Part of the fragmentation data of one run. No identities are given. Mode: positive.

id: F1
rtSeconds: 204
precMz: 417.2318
mz: [101.0663, 110.0702, 115.0830, 120.0796, 127.0470, 143.1161, 156.0769, 159.0891, 159.1110, 187.1044, 223.1033, 247.1276, 255.0624, 256.0679]
int: [208, 278, 179, 200, 199, 589, 208, 224, 286, 182, 224, 223, 999, 239]

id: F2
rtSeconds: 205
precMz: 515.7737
mz: [110.0689, 129.1009, 157.1019, 159.0784, 169.0962, 172.0738, 199.1806, 229.1515, 247.1262, 263.1358, 272.1586, 304.0717, 385.2360, 475.1207]
int: [240, 283, 216, 638, 216, 213, 216, 252, 488, 999, 943, 242, 244, 299]

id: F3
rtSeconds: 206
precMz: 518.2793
mz: [131.0823, 159.0749, 199.1784, 226.1297, 247.1281, 263.1372, 272.1604, 273.1596, 304.0689, 338.0923, 343.2293, 370.2226, 469.2902, 475.1202]
int: [366, 813, 389, 403, 705, 765, 957, 333, 757, 366, 337, 387, 380, 999]

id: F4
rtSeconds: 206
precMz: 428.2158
mz: [110.0688, 120.0813, 129.1008, 173.1298, 187.1472, 199.1229, 209.0933, 215.1404, 235.0827, 252.1087, 255.0654, 266.1327, 295.1242, 320.1276]
int: [778, 258, 999, 197, 218, 192, 220, 225, 263, 275, 328, 235, 206, 196]

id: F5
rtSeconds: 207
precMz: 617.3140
mz: [129.0654, 129.1032, 136.0694, 169.0986, 171.0754, 198.0883, 215.1107, 216.0975, 365.1976, 407.1941, 540.0089, 558.0223, 573.8207, 615.3328]
int: [720, 417, 359, 485, 497, 517, 456, 999, 364, 395, 706, 332, 347, 332]

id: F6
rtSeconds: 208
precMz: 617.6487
mz: [129.0651, 136.0753, 161.0752, 172.1068, 181.0564, 215.1153, 216.0963, 233.1233, 327.1511, 331.9520, 476.0011, 477.9863, 540.0054, 558.0182]
int: [196, 283, 230, 207, 365, 230, 408, 184, 218, 233, 199, 214, 999, 238]

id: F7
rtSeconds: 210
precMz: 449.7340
mz: [110.0733, 120.0803, 129.1010, 130.0624, 155.0815, 171.1084, 175.1170, 181.0949, 185.0910, 187.1093, 199.1071, 282.1467, 349.1959, 446.2583]
int: [205, 999, 695, 180, 199, 449, 286, 251, 176, 221, 368, 187, 199, 492]

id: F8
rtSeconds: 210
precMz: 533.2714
mz: [120.0816, 129.0996, 132.0799, 136.0744, 158.0913, 159.0921, 187.1022, 200.1054, 204.1349, 212.1025, 216.1091, 244.1117, 254.1515, 429.2073]
int: [293, 627, 177, 999, 174, 281, 235, 286, 215, 202, 255, 367, 180, 299]

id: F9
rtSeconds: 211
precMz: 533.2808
mz: [101.0682, 120.0796, 129.1010, 130.0477, 136.0752, 155.0815, 159.0924, 187.1061, 197.1284, 200.1019, 204.1339, 244.1131, 328.1636, 426.1851]
int: [202, 326, 654, 194, 999, 202, 474, 366, 224, 292, 334, 202, 234, 192]

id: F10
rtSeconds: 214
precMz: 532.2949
mz: [120.0817, 129.1001, 136.0753, 155.0858, 169.0583, 187.1440, 200.1436, 201.1209, 226.1228, 242.1126, 242.1824, 270.1069, 288.1153, 311.1335]
int: [398, 537, 999, 385, 732, 505, 379, 679, 473, 390, 443, 483, 681, 417]

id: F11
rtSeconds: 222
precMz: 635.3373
mz: [120.0809, 157.1332, 183.1441, 185.1268, 212.1023, 213.0831, 229.1159, 233.1650, 258.1086, 261.1581, 276.1339, 357.1778, 375.1886, 389.2161]
int: [999, 455, 482, 565, 673, 586, 450, 886, 639, 473, 588, 983, 616, 485]

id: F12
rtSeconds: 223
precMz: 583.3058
mz: [110.0703, 129.1005, 147.0754, 159.0893, 166.0848, 169.1355, 183.1511, 211.1516, 226.1202, 244.1280, 344.1823, 397.2138, 438.2293, 482.2221]
int: [267, 486, 372, 246, 362, 283, 448, 297, 270, 999, 318, 258, 246, 500]

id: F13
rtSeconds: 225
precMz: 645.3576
mz: [110.0718, 147.0742, 157.0955, 171.1121, 201.1233, 228.1362, 229.1164, 270.1788, 286.1396, 342.1977, 385.2087, 399.2212, 456.2383, 498.2872]
int: [256, 234, 478, 213, 331, 315, 999, 482, 676, 219, 654, 618, 232, 401]

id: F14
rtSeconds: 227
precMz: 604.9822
mz: [110.0705, 129.1024, 141.1009, 156.0755, 169.0976, 185.1622, 187.1444, 213.1541, 227.0975, 231.1100, 255.1408, 314.2155, 423.2322, 482.2713]
int: [312, 544, 312, 999, 339, 612, 440, 343, 246, 244, 323, 325, 414, 325]

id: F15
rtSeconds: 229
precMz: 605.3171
mz: [110.0723, 112.1049, 129.1017, 136.0729, 156.0757, 185.0848, 185.1641, 187.1424, 201.1206, 213.1583, 254.1456, 284.1226, 284.1608, 532.2298]
int: [628, 277, 317, 320, 999, 263, 787, 557, 268, 353, 261, 256, 261, 270]

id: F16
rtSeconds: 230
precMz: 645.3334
mz: [129.1000, 159.1146, 185.1639, 204.1192, 213.0813, 228.1410, 237.1328, 302.1687, 303.1708, 328.1845, 343.1667, 385.2083, 456.2426, 510.7315]
int: [987, 483, 768, 471, 439, 540, 439, 999, 532, 528, 662, 479, 459, 491]

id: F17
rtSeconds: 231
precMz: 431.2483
mz: [110.0676, 120.0816, 129.0983, 130.0654, 132.1006, 136.0743, 157.1318, 159.0918, 170.0593, 183.1537, 201.1221, 203.1402, 229.1175, 255.0672]
int: [303, 406, 423, 247, 327, 342, 314, 488, 245, 256, 999, 247, 385, 434]

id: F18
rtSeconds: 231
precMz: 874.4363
mz: [186.1271, 214.1183, 263.1374, 288.1699, 300.1305, 313.1826, 399.2002, 484.2538, 501.2716, 578.2515, 595.2879, 612.3010, 613.3176, 874.4389]
int: [376, 999, 494, 302, 612, 646, 330, 348, 353, 290, 435, 716, 289, 811]

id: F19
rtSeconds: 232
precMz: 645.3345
mz: [102.0617, 129.1040, 185.1617, 201.1226, 213.1489, 216.0967, 243.1111, 300.1730, 328.1845, 381.2174, 385.2121, 399.2208, 420.2068, 543.2259]
int: [554, 999, 559, 601, 527, 518, 577, 509, 857, 486, 564, 715, 660, 642]

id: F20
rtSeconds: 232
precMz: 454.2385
mz: [110.0699, 111.0719, 120.0795, 129.1015, 153.1021, 156.0774, 157.1325, 166.0635, 169.0943, 185.1622, 187.1454, 215.1345, 240.1372, 284.1228]
int: [999, 187, 571, 823, 220, 866, 261, 278, 416, 523, 402, 203, 250, 354]

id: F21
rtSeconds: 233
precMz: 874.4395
mz: [214.1173, 215.1206, 263.1370, 264.1388, 271.1319, 300.1236, 313.1855, 373.1814, 496.2173, 501.2786, 595.2799, 612.3130, 613.2985, 874.4428]
int: [724, 388, 921, 268, 343, 563, 744, 415, 290, 561, 275, 999, 298, 593]

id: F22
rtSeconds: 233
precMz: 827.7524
mz: [129.1015, 183.1476, 184.1043, 185.0932, 187.0703, 213.0861, 217.0816, 226.1184, 240.0983, 240.1306, 244.1287, 344.1231, 788.3464, 825.4123]
int: [999, 169, 101, 109, 180, 147, 228, 381, 150, 207, 187, 109, 110, 124]

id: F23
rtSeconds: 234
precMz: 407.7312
mz: [110.0717, 112.0854, 113.0715, 120.0774, 129.1001, 132.0788, 161.0724, 185.1019, 212.1099, 234.1509, 237.1338, 254.1584, 277.1136, 341.2390]
int: [264, 292, 999, 390, 573, 236, 487, 330, 242, 272, 595, 747, 234, 286]

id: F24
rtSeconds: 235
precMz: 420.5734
mz: [110.0706, 129.0997, 132.0774, 136.0740, 138.0827, 222.1067, 227.1022, 250.0857, 253.1649, 267.1035, 270.1920, 341.2757, 368.2780, 369.2564]
int: [999, 394, 261, 329, 287, 249, 334, 277, 731, 268, 495, 330, 251, 246]

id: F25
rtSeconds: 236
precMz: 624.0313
mz: [477.9880, 540.0055, 622.0287]
int: [40, 124, 999]

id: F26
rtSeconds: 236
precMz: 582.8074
mz: [110.0693, 115.0881, 120.0800, 136.0783, 169.0960, 181.1060, 185.1630, 187.1453, 213.1565, 237.1350, 247.1268, 284.1224, 296.1336, 533.2853]
int: [955, 344, 514, 335, 349, 351, 999, 761, 529, 349, 386, 355, 485, 342]

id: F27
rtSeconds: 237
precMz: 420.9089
mz: [110.0697, 120.0767, 129.1026, 159.0896, 169.1336, 170.0573, 197.1237, 227.1025, 237.1406, 253.1641, 254.1677, 270.1048, 270.1916, 412.3012]
int: [816, 343, 310, 307, 683, 415, 363, 345, 287, 999, 366, 253, 671, 341]

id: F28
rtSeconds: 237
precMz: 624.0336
mz: [477.9897, 540.0049, 622.0281]
int: [52, 115, 999]

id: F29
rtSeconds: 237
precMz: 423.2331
mz: [110.0686, 120.0795, 129.1008, 136.0746, 159.0909, 169.1316, 201.1208, 215.1409, 216.1332, 227.1003, 253.1621, 270.1899, 355.1883, 378.1423]
int: [542, 338, 471, 340, 362, 274, 356, 289, 260, 385, 999, 434, 350, 370]

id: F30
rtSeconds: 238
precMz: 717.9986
mz: [129.1015, 130.0488, 145.0610, 185.1646, 199.1831, 213.0860, 213.1572, 217.0806, 342.2016, 343.2030, 358.1657, 471.2461, 584.3173, 650.4424]
int: [999, 340, 267, 869, 237, 241, 382, 267, 284, 252, 470, 444, 267, 248]

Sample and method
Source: Mus musculus
MS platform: maXis
Preparation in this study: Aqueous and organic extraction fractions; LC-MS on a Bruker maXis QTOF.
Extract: aqueous
Data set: Mouse dataset
